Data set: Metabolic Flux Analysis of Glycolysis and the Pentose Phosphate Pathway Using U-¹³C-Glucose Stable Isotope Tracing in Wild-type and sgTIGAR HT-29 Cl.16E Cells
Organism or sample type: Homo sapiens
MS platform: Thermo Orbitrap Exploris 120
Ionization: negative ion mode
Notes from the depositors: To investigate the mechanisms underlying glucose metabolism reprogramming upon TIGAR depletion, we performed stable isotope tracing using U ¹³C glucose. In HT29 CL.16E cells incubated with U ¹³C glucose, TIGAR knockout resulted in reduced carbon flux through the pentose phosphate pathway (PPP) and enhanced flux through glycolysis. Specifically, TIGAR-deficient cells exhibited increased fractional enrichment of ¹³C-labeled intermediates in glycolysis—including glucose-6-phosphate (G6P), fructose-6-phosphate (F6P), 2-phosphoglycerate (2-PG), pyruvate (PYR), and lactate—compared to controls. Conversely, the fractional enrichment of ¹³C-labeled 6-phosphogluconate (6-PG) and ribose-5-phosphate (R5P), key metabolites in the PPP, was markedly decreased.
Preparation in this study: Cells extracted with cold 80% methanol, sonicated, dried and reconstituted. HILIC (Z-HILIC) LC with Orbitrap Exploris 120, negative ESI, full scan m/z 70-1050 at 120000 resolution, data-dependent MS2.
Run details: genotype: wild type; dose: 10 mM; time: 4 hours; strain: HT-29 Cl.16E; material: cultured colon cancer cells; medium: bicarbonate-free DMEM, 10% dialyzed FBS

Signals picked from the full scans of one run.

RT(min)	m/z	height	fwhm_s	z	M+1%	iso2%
0.34	611.0628	7.6e5	2	1	48	-
0.34	564.3443	5.0e5	2	1	32	-
0.34	85.0043	4.8e5	7	-	-	-
0.34	243.8993	4.7e5	2	-	-	-
0.34	988.9174	4.4e5	2	-	-	-
0.34	209.9490	3.8e5	2	-	-	-
0.34	436.9518	3.5e5	1	-	-	-
0.34	293.1756	3.4e5	2	-	-	-
0.34	404.9876	3.1e5	1	-	-	-
0.34	402.9908	2.9e5	2	-	-	-
0.34	659.1657	2.8e5	1	-	-	-
0.34	461.3637	2.5e5	2	-	-	-
0.34	116.9725	1.8e5	4	-	-	-
0.34	623.0647	1.8e6	2	1	34	106
0.34	555.2856	1.1e6	2	1	35	-
0.34	822.9326	8.9e5	2	1	24	-
0.34	165.0409	6.5e5	2	-	-	-
0.34	627.0584	4.9e5	2	-	-	-
0.34	534.2627	4.7e5	2	-	-	-
0.34	297.0472	4.5e5	4	-	-	-
0.34	718.4169	4.1e5	1	-	-	-
0.34	463.0122	4.1e5	1	-	-	-
0.34	479.3744	3.6e5	3	-	-	-
0.34	149.0096	3.5e5	2	-	-	-
0.34	723.1784	2.4e5	1	-	-	-
0.34	457.2507	2.3e5	1	-	-	-
0.34	400.9935	2.1e5	1	-	-	-
0.34	626.5112	2.1e5	1	-	-	-
0.34	448.9681	1.9e5	1	-	-	-
0.34	325.2174	1.8e5	2	-	-	-
0.34	612.0413	1.8e5	1	-	-	-
0.35	242.1762	1.7e6	2	1	15	-
0.35	656.9471	1.2e6	2	-	-	-
0.35	626.0395	1.2e6	2	1	24	89
0.35	570.2603	1.1e6	2	1	36	-
0.35	558.2600	9.3e5	2	1	40	-
0.35	91.0221	8.7e5	2	-	-	-
0.35	567.2856	8.7e5	2	1	28	-
0.35	874.4455	6.7e5	1	1	51	-
0.35	367.2312	5.8e5	2	1	29	-
